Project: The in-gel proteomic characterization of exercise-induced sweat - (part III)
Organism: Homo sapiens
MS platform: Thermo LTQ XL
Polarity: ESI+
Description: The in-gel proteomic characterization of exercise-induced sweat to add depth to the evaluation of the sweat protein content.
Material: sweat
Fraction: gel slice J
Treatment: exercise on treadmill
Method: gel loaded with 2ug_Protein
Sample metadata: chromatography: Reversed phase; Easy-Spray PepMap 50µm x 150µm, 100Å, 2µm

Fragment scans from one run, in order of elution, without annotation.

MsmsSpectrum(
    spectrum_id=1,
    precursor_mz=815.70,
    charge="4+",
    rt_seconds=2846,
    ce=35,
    Mz=[697.95,712.13,717.91,754.56,761.46,765.71,782.98,783.66,792.18,797.60,798.48,839.64,848.57,860.01,877.21,893.15,916.53,919.56,931.88,940.50,968.69,969.90,978.13,998.17,1002.46,1020.90,1059.35,1395.06],
    intensity=[19,26,10,22,8,8,25,11,79,9,10,22,27,8,100,13,10,9,8,14,14,10,16,7,11,29,10,10]
)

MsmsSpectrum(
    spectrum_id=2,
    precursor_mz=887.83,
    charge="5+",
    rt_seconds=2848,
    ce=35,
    Mz=[440.45,571.45,678.04,684.43,783.58,784.60,854.73,959.16,964.92,965.56,1029.87,1030.61,1042.19,1053.63,1082.49,1130.53,1136.21,1136.90,1139.33,1145.21,1179.61,1185.28,1186.11,1203.02,1204.11,1218.30,1219.11,1252.00],
    intensity=[23,50,23,55,63,20,51,22,100,64,21,53,28,24,23,21,48,63,42,24,26,36,62,51,40,34,37,22]
)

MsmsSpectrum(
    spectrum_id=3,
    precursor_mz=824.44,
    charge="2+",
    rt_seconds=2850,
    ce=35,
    Mz=[624.40,636.38,648.42,665.25,674.00,674.72,683.09,723.50,732.54,737.53,761.50,765.47,768.02,768.68,893.50,975.63,979.88,1006.70,1007.82,1012.68,1135.68,1136.62,1236.76,1237.72,1303.68,1402.93,1501.81,1502.83],
    intensity=[20,48,20,20,38,48,40,22,94,25,21,81,25,22,83,52,22,74,22,28,56,19,100,22,20,47,44,19]
)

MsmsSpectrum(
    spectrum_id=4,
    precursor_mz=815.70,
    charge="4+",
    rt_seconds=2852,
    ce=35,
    Mz=[584.98,697.96,712.14,754.40,761.35,765.85,783.28,792.13,792.74,797.19,839.62,848.53,860.21,876.99,877.70,893.04,916.85,919.78,931.07,932.04,940.51,969.00,978.08,1001.66,1002.61,1020.84,1059.07,1060.08],
    intensity=[11,28,41,24,23,13,30,81,22,10,32,24,11,100,24,14,19,14,12,11,19,12,14,13,15,50,13,23]
)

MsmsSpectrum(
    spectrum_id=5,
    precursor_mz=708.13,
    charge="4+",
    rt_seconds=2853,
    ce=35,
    Mz=[395.33,464.03,476.39,494.45,527.51,551.60,581.29,594.95,595.62,607.27,641.61,649.39,663.33,669.13,672.29,673.21,676.90,690.14,691.30,692.61,732.78,740.21,812.68,822.44,831.73,881.68,933.81,1046.14],
    intensity=[31,29,46,67,29,29,40,50,29,30,38,34,41,41,99,47,69,100,80,54,29,39,29,77,33,71,30,29]
)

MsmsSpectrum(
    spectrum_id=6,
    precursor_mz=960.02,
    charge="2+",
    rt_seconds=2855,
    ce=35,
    Mz=[583.51,661.51,715.12,767.16,814.16,836.95,841.25,865.72,871.05,874.56,902.19,910.88,916.35,917.09,918.28,919.49,927.63,928.41,932.98,938.69,945.18,947.42,951.05,1009.12,1202.23,1236.65,1256.97,1401.63],
    intensity=[19,19,20,18,47,18,29,21,47,22,23,29,39,23,22,20,100,56,43,42,46,30,19,35,59,26,22,18]
)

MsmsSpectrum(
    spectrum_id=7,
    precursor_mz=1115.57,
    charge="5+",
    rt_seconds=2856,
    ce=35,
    Mz=[845.53,932.64,958.79,964.56,1043.73,1045.61,1056.36,1098.99,1099.99,1102.92,1103.57,1168.11,1175.34,1200.36,1201.59,1202.72,1209.74,1213.11,1224.60,1229.16,1241.24,1257.16,1258.05,1266.28,1285.79,1343.51,1344.20,1446.24],
    intensity=[17,15,13,20,16,15,27,26,97,17,100,14,14,26,20,15,15,24,16,44,14,28,14,13,26,15,23,15]
)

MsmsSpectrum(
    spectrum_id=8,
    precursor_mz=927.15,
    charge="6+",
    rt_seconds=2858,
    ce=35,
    Mz=[758.61,762.28,780.21,827.53,854.00,854.79,858.81,882.27,896.93,900.61,904.18,911.10,957.46,968.46,990.56,996.76,1001.24,1062.08,1110.82,1129.62,1130.31,1138.51,1144.35,1144.95,1182.17,1196.72,1201.29,1296.80],
    intensity=[18,18,27,17,19,23,34,23,18,43,100,17,20,36,23,19,22,15,33,42,40,38,28,16,28,19,48,22]
)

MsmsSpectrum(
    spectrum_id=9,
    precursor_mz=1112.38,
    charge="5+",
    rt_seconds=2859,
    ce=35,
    Mz=[836.94,932.67,951.96,953.17,958.93,959.53,1045.76,1053.19,1053.81,1143.40,1171.13,1171.77,1192.23,1196.54,1201.74,1225.19,1251.45,1253.13,1253.79,1259.03,1281.70,1282.43,1332.18,1333.04,1335.09,1344.08,1437.77,1438.62],
    intensity=[19,21,16,19,33,21,27,38,22,18,17,33,17,40,56,100,23,22,22,19,26,20,15,15,21,33,27,22]
)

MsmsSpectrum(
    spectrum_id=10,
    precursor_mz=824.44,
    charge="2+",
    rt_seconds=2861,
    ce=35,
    Mz=[619.07,636.48,665.14,674.23,683.20,723.61,732.48,733.11,737.60,747.49,755.42,765.45,768.10,807.36,893.62,975.51,979.90,1006.69,1007.79,1012.71,1135.74,1218.73,1236.77,1237.90,1303.73,1402.80,1501.90,1502.98],
    intensity=[19,43,26,87,29,31,100,31,21,20,20,89,31,19,74,34,19,83,21,34,56,19,90,35,19,43,37,23]
)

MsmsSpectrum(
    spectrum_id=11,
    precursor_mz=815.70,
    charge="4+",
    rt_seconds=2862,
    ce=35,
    Mz=[633.69,697.97,698.60,712.26,717.94,754.48,755.21,761.50,766.03,783.20,792.19,839.64,848.57,849.22,860.25,877.06,877.81,893.19,916.84,919.85,940.62,969.47,978.31,998.50,1020.96,1025.53,1059.28,1060.15],
    intensity=[9,21,8,44,13,24,13,19,15,48,98,29,33,17,13,100,48,17,17,16,25,8,18,8,51,8,11,9]
)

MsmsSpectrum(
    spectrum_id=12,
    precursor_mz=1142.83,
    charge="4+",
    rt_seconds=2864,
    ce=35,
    Mz=[836.55,845.57,932.69,951.31,959.03,998.93,1008.82,1045.69,1046.71,1075.98,1123.94,1125.02,1130.00,1201.24,1201.92,1202.70,1213.31,1230.48,1251.58,1259.51,1288.76,1332.17,1338.25,1429.10,1437.29,1438.14,1539.84,1694.97],
    intensity=[17,20,45,33,54,20,17,33,20,20,19,20,25,23,53,27,34,22,22,22,17,36,28,20,25,100,18,19]
)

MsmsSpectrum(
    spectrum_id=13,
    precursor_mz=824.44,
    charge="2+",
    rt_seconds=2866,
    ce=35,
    Mz=[624.42,636.45,648.45,674.31,683.16,723.63,732.69,737.54,747.41,761.36,765.49,768.20,806.73,815.64,893.58,975.83,980.05,1006.66,1007.70,1012.73,1090.66,1135.65,1136.76,1236.76,1237.76,1402.71,1501.77,1502.87],
    intensity=[17,39,21,65,34,31,100,18,17,17,85,28,28,22,61,40,22,73,19,23,16,54,16,77,27,33,33,16]
)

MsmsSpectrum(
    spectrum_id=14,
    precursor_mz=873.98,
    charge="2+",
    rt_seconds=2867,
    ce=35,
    Mz=[636.47,648.41,674.22,723.55,732.53,733.18,747.52,765.58,768.17,854.73,855.61,856.55,893.68,932.51,963.86,1006.64,1007.63,1111.74,1135.75,1218.77,1236.76,1237.90,1346.72,1347.72,1364.74,1402.69,1501.84,1600.94],
    intensity=[39,15,39,20,51,15,15,52,87,24,26,21,23,20,27,53,16,14,30,19,100,16,15,34,40,17,32,20]
)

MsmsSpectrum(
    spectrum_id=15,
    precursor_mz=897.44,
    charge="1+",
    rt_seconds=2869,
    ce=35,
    Mz=[669.42,770.59,798.50,869.60,879.47,880.65],
    intensity=[32,2,100,34,4,4]
)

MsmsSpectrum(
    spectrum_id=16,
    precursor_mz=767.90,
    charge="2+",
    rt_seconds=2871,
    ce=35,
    Mz=[246.31,511.29,595.78,618.86,624.41,636.43,648.42,665.15,674.23,683.12,732.49,737.30,747.43,749.51,750.50,758.64,759.30,860.69,893.54,899.61,1006.64,1007.66,1090.64,1135.60,1190.72,1236.84,1289.73,1388.82],
    intensity=[9,13,9,21,19,37,16,26,100,30,12,8,37,26,26,9,20,9,54,20,79,9,10,31,18,42,37,30]
)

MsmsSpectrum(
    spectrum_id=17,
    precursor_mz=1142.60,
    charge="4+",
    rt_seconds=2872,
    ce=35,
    Mz=[758.48,836.56,839.20,845.56,932.63,951.35,953.52,959.13,1045.76,1084.74,1111.08,1115.82,1124.65,1125.55,1126.98,1201.23,1201.86,1202.95,1213.47,1230.71,1236.48,1251.32,1259.36,1338.01,1429.73,1437.41,1438.28,1695.13],
    intensity=[20,17,19,18,30,35,24,28,42,17,32,14,16,17,22,23,53,17,19,14,19,30,19,17,15,33,100,16]
)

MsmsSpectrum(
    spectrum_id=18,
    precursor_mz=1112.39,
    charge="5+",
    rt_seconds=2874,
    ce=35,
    Mz=[758.49,932.64,951.14,951.91,953.13,959.32,1045.81,1052.96,1053.67,1143.32,1171.82,1196.68,1201.26,1201.99,1220.64,1224.53,1225.21,1252.83,1253.63,1259.19,1266.20,1277.95,1281.71,1282.36,1332.26,1343.78,1437.81,1438.59],
    intensity=[18,32,23,23,23,63,31,27,54,18,49,65,24,54,30,19,100,20,44,20,19,20,29,24,20,37,41,34]
)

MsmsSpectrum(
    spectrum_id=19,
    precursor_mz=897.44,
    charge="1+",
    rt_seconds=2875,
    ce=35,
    Mz=[669.39,770.44,798.50,869.55,879.53,880.57],
    intensity=[34,2,100,32,3,4]
)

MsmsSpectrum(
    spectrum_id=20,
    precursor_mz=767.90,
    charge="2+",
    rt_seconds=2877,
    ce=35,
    Mz=[503.96,511.28,529.30,619.05,624.51,636.45,642.52,648.38,665.34,673.92,674.63,683.14,732.71,747.40,749.49,750.42,759.12,860.53,892.90,893.54,899.71,1006.70,1135.66,1190.65,1218.76,1236.84,1289.76,1389.00],
    intensity=[15,19,11,21,24,39,11,15,30,66,80,36,15,43,31,31,23,11,13,79,19,100,27,21,12,58,43,33]
)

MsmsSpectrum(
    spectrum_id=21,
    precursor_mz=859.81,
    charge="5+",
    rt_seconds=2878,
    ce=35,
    Mz=[683.24,780.86,783.29,799.64,813.39,814.17,817.54,837.21,838.56,841.19,842.24,843.75,845.86,847.24,914.11,914.74,917.42,942.41,946.60,962.66,969.98,973.93,974.62,978.77,996.60,1016.94,1021.90,1054.25],
    intensity=[26,17,8,9,11,59,12,17,12,8,8,9,11,12,12,21,9,20,43,8,7,11,14,100,77,8,26,9]
)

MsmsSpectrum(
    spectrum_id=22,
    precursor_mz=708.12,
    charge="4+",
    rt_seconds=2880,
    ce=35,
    Mz=[411.16,512.47,527.73,530.88,594.40,595.65,613.89,614.90,628.75,634.16,651.47,662.03,664.14,672.74,680.37,685.20,690.37,691.47,693.68,698.77,699.75,767.07,851.92,853.26,887.71,895.08,933.45,948.72],
    intensity=[17,27,25,20,19,30,18,24,19,21,38,19,30,21,18,29,100,60,21,52,28,23,27,17,18,25,24,27]
)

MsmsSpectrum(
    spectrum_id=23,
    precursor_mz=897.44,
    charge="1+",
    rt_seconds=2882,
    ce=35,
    Mz=[669.40,798.52,869.55,879.50,880.62],
    intensity=[33,100,35,4,4]
)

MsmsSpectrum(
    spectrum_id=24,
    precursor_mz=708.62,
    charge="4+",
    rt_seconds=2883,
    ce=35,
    Mz=[468.38,470.74,526.57,584.99,595.13,595.80,609.62,614.03,631.93,645.90,651.30,652.20,672.58,676.74,680.43,688.13,689.92,690.75,691.43,693.47,699.22,732.96,739.63,740.77,775.36,831.95,881.80,896.04],
    intensity=[20,17,22,66,21,35,25,34,25,30,35,21,21,25,24,25,66,100,72,42,47,24,29,28,18,69,30,17]
)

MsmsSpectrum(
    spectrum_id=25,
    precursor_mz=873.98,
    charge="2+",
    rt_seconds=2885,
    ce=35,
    Mz=[636.56,648.43,674.29,723.47,732.66,741.37,747.44,759.14,765.36,768.17,824.48,828.68,836.58,854.57,855.48,856.43,893.70,1006.68,1111.87,1135.71,1218.71,1236.77,1237.75,1346.88,1347.92,1364.84,1501.82,1601.00],
    intensity=[36,16,32,25,62,17,18,28,54,92,17,18,20,24,24,30,38,71,21,49,18,100,25,28,29,45,33,21]
)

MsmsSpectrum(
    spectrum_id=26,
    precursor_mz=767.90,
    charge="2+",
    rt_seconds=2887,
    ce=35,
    Mz=[504.00,511.25,595.96,619.20,624.53,636.40,642.49,648.30,665.31,674.30,675.07,683.02,722.67,732.60,747.63,748.72,749.57,750.48,758.97,893.56,899.65,1006.72,1135.79,1190.69,1236.75,1271.77,1289.73,1388.74],
    intensity=[9,12,9,18,17,32,10,18,27,100,9,43,11,13,21,9,19,21,32,58,18,85,24,11,42,11,27,32]
)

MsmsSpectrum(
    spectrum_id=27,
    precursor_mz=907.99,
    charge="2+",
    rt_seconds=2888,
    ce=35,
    Mz=[636.51,674.41,699.42,732.45,742.51,760.46,761.46,765.48,768.20,778.60,779.46,824.65,890.80,891.75,893.57,1006.59,1037.80,1038.71,1039.67,1135.59,1182.74,1236.75,1237.75,1238.77,1325.87,1347.73,1364.79,1463.95],
    intensity=[9,12,8,9,17,29,27,17,11,9,13,22,15,9,20,15,75,100,38,14,8,33,8,12,17,14,19,11]
)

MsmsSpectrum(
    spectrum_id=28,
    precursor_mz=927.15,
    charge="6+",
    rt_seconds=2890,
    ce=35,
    Mz=[758.58,762.37,780.23,854.23,858.57,882.39,896.65,900.31,903.83,904.64,912.64,964.34,968.58,972.82,991.02,996.62,1001.33,1008.68,1033.98,1110.72,1129.58,1130.29,1144.42,1157.70,1179.61,1192.77,1197.10,1201.46],
    intensity=[26,32,43,42,42,37,27,65,80,41,34,25,39,47,33,30,29,27,43,26,35,25,86,79,76,34,36,100]
)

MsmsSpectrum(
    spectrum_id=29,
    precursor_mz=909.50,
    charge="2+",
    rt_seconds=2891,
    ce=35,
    Mz=[636.46,699.48,732.60,742.53,743.43,760.50,761.46,765.44,768.03,778.43,779.49,824.51,825.14,891.57,893.57,1006.77,1037.74,1038.70,1039.69,1135.66,1151.88,1236.75,1237.82,1325.79,1347.80,1364.77,1463.75,1572.68],
    intensity=[10,8,12,18,12,23,26,17,13,13,9,10,10,15,16,15,59,100,39,15,9,31,9,16,13,19,9,9]
)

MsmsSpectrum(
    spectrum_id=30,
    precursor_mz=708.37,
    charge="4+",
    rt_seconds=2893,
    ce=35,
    Mz=[449.35,500.07,578.55,621.59,634.52,645.26,649.38,658.82,665.54,669.32,672.42,677.23,684.49,686.44,690.29,691.41,693.41,699.08,699.76,739.56,776.65,817.70,831.82,875.41,881.20,893.77,916.68,953.69],
    intensity=[40,16,16,21,16,23,19,29,17,24,36,16,15,17,100,47,21,28,16,18,16,27,31,17,27,21,15,21]
)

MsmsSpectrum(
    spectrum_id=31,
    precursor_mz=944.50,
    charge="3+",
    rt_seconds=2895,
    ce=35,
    Mz=[526.37,669.54,676.89,779.59,797.59,854.52,857.05,909.69,917.71,923.64,1069.35,1081.18,1082.06,1083.08,1091.13,1168.74,1169.72,1178.19,1213.15,1244.70,1252.83,1281.85,1294.07,1342.65,1343.61,1353.00,1452.14,1453.06],
    intensity=[8,26,8,9,23,7,8,9,9,100,10,8,15,8,9,13,9,12,8,11,9,9,9,8,8,14,13,10]
)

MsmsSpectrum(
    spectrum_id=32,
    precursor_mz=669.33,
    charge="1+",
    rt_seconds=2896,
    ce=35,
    Mz=[315.34,326.37,327.17,343.28,394.34,457.48,458.50,466.28,483.32,530.35,553.39,554.44,555.33,567.59,571.43,597.51,607.45,609.38,610.53,624.44,627.57,634.45,635.52,639.33,641.56,650.65,651.64,652.53],
    intensity=[4,5,13,30,4,5,7,19,5,5,6,14,4,4,20,100,4,4,4,11,7,8,9,12,16,4,24,33]
)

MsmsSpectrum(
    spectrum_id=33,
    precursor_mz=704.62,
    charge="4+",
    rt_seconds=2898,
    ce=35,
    Mz=[449.65,499.89,503.99,526.54,535.42,576.01,583.19,585.05,619.11,632.47,640.64,641.66,667.99,677.13,732.72,765.51,768.22,798.59,815.77,824.82,841.29,857.83,874.37,890.69,897.68,909.48,910.27,960.43],
    intensity=[12,11,6,22,27,12,10,35,8,10,12,39,15,42,69,6,100,8,6,80,9,19,58,27,13,8,9,27]
)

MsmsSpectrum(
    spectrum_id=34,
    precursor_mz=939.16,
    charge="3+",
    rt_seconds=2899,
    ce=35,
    Mz=[526.46,535.52,584.96,669.47,677.18,765.45,893.53,897.60,1006.66,1069.72,1074.44,1090.94,1125.41,1135.61,1168.79,1169.72,1171.03,1236.88,1237.89,1281.83,1286.03,1336.07,1352.93,1353.92,1364.88,1451.99,1453.00,1464.00],
    intensity=[22,30,35,60,34,41,35,21,38,41,58,60,30,33,58,33,37,100,33,45,27,27,48,28,27,60,25,31]
)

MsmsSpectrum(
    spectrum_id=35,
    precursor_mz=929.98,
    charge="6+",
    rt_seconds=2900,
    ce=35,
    Mz=[758.56,854.21,858.66,866.47,882.02,896.52,897.95,903.73,907.19,908.19,912.59,915.71,918.51,943.64,957.30,961.02,998.86,1037.70,1110.76,1133.63,1138.37,1144.32,1161.89,1182.36,1183.63,1200.96,1205.32,1296.77],
    intensity=[82,31,33,35,22,26,33,73,100,23,26,40,26,23,27,33,43,46,23,37,41,36,39,26,25,89,64,31]
)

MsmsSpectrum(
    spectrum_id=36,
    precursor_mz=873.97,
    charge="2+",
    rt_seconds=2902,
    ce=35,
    Mz=[636.44,674.67,683.27,723.67,732.73,747.42,759.67,765.45,766.46,767.97,768.66,824.75,854.48,855.78,856.88,893.57,1006.67,1007.76,1111.74,1135.69,1136.75,1236.74,1237.78,1347.83,1364.78,1365.81,1501.82,1502.92],
    intensity=[53,35,23,31,87,26,22,76,21,79,57,28,29,33,30,35,65,24,24,44,22,100,67,42,51,29,37,21]
)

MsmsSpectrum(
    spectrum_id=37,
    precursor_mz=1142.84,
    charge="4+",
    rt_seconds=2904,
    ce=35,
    Mz=[836.71,839.27,845.74,848.10,932.61,951.32,959.41,1045.66,1071.73,1075.99,1112.88,1127.02,1130.12,1169.60,1201.29,1202.03,1207.63,1213.82,1251.10,1259.52,1289.57,1335.28,1380.79,1429.12,1437.81,1438.80,1539.93,1695.05],
    intensity=[17,17,17,20,29,23,23,35,17,32,20,18,26,20,25,79,17,18,24,25,16,24,17,28,100,65,16,19]
)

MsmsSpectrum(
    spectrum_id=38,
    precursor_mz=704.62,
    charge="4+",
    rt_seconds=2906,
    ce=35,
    Mz=[449.37,499.90,512.62,517.48,526.50,535.40,568.46,575.90,584.96,632.57,640.57,641.68,667.87,668.64,676.92,677.64,683.03,723.57,732.66,768.04,768.67,824.79,857.79,874.38,890.71,897.68,909.82,960.43],
    intensity=[17,8,8,7,32,27,20,10,40,15,13,45,11,8,26,20,13,10,72,70,35,100,23,86,40,12,25,30]
)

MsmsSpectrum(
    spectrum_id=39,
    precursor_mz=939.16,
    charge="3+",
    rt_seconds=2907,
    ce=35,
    Mz=[535.58,584.79,641.69,669.51,765.52,893.61,897.67,1006.72,1069.64,1074.19,1075.01,1090.96,1135.76,1168.68,1169.75,1170.96,1236.63,1237.38,1237.99,1281.88,1286.50,1335.57,1347.86,1352.88,1364.80,1452.02,1453.08,1463.91],
    intensity=[32,41,33,53,46,44,24,42,49,34,36,59,29,78,28,38,100,36,41,51,34,47,28,48,38,72,37,32]
)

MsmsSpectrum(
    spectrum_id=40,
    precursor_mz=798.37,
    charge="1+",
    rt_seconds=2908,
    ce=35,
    Mz=[343.31,571.49,597.54,651.45,669.43,726.50,753.52,770.47,779.86,780.57,781.57],
    intensity=[3,2,2,3,100,3,4,28,2,8,12]
)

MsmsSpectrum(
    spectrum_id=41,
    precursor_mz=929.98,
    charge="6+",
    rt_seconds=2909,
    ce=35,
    Mz=[758.54,845.60,854.19,858.49,866.41,882.14,896.66,898.08,900.21,903.91,907.00,908.21,911.34,918.41,960.79,998.40,1037.56,1094.52,1110.80,1133.81,1138.43,1144.66,1179.13,1182.36,1183.60,1200.90,1205.50,1296.91],
    intensity=[66,24,41,50,35,24,30,28,40,66,100,35,46,26,49,29,44,23,38,49,66,65,29,27,30,44,73,32]
)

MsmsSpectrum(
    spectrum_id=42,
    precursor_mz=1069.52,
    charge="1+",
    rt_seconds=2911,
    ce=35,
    Mz=[571.33,669.51,780.50,798.54,934.85,940.70,953.64,954.69,959.50,964.61,970.43,980.69,997.17,997.81,998.76,1007.71,1009.59,1011.60,1023.72,1025.59,1034.64,1039.62,1041.74,1051.60,1052.60],
    intensity=[2,29,2,6,5,5,4,5,5,2,2,8,3,14,16,2,2,3,6,63,4,2,100,54,13]
)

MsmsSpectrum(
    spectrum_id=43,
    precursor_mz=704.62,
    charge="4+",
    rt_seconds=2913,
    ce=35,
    Mz=[449.39,500.00,526.54,535.53,568.54,575.78,576.53,584.85,585.54,618.82,640.72,641.70,667.89,676.99,677.65,683.22,732.77,768.02,768.70,824.96,857.83,874.04,874.78,890.78,897.54,909.72,910.33,960.38],
    intensity=[12,16,25,36,9,14,10,40,18,12,13,48,8,40,19,18,98,68,56,100,36,36,48,48,13,21,14,35]
)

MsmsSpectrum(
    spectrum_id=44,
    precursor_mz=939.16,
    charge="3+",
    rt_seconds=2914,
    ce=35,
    Mz=[526.60,585.04,641.62,669.47,677.10,765.54,893.46,1006.65,1069.66,1074.56,1090.74,1091.51,1125.56,1168.69,1169.80,1171.49,1236.76,1237.73,1281.87,1282.83,1286.13,1335.63,1347.78,1352.88,1353.81,1364.82,1451.94,1452.96],
    intensity=[31,60,32,64,44,39,44,35,41,49,29,33,35,60,30,30,100,69,49,28,30,36,32,43,28,29,58,34]
)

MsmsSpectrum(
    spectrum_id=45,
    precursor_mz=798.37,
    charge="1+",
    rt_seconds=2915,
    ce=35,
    Mz=[343.20,456.28,571.43,597.59,651.40,669.42,726.45,753.42,770.48,780.53,781.50],
    intensity=[3,3,2,3,2,100,3,4,27,10,13]
)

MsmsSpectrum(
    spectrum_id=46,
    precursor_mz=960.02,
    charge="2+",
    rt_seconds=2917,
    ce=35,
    Mz=[769.62,812.82,824.69,836.88,893.48,902.51,910.80,914.36,916.80,917.58,927.56,928.67,932.94,938.07,939.05,941.67,942.38,944.79,947.79,1026.57,1065.53,1135.64,1145.44,1201.83,1236.70,1364.94,1463.78,1575.09],
    intensity=[16,17,21,18,50,23,23,21,41,23,63,20,23,22,23,18,18,100,43,20,17,23,17,16,40,41,37,19]
)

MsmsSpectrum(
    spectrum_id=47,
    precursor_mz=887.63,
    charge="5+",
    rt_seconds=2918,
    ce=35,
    Mz=[440.28,571.45,678.02,684.52,772.65,783.60,854.49,859.01,965.05,997.90,1029.99,1030.85,1042.23,1053.79,1082.25,1136.22,1136.90,1138.84,1139.52,1145.11,1179.90,1185.24,1185.91,1203.10,1203.87,1218.29,1219.06,1251.79],
    intensity=[16,37,14,36,20,37,38,17,100,12,34,25,22,13,15,36,38,34,12,12,11,27,24,34,14,19,17,18]
)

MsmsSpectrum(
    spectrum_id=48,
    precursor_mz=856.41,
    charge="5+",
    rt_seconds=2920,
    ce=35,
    Mz=[440.38,571.49,678.08,684.43,716.53,772.74,777.16,783.59,807.31,809.33,810.88,814.47,833.86,841.53,882.57,910.51,912.01,913.02,938.08,942.51,965.95,970.30,974.29,974.90,992.63,1013.61,1017.46,1018.09],
    intensity=[7,13,36,16,7,17,7,14,8,7,65,25,19,9,7,32,10,10,20,57,7,19,14,100,96,9,24,27]
)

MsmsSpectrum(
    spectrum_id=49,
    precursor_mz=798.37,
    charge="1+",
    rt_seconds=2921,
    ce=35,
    Mz=[343.20,571.46,597.46,651.41,669.44,726.52,753.45,763.47,770.62,779.92,780.58,781.57],
    intensity=[3,3,3,3,100,3,4,3,26,3,8,12]
)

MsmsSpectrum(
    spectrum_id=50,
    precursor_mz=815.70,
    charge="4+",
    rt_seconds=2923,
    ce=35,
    Mz=[633.44,698.15,712.24,717.96,753.91,754.56,755.32,761.50,766.00,774.17,782.63,783.33,792.20,798.40,839.76,848.72,860.13,877.09,877.74,893.19,916.82,919.73,940.53,968.85,978.22,998.16,1020.92,1059.94],
    intensity=[8,37,57,7,6,26,8,16,9,7,7,43,100,7,26,43,11,97,41,15,19,15,29,7,21,9,53,10]
)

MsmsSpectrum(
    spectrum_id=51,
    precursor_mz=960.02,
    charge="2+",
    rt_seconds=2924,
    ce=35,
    Mz=[636.48,732.78,765.56,767.94,824.54,874.09,893.66,913.79,917.17,927.57,937.99,938.89,942.53,945.07,1006.73,1026.56,1218.72,1236.80,1237.82,1284.02,1346.84,1347.84,1364.71,1463.87,1464.78,1535.27,1574.75,1674.06],
    intensity=[27,34,83,50,65,36,56,28,48,29,50,49,31,46,46,34,27,100,35,34,36,70,91,57,27,28,29,28]
)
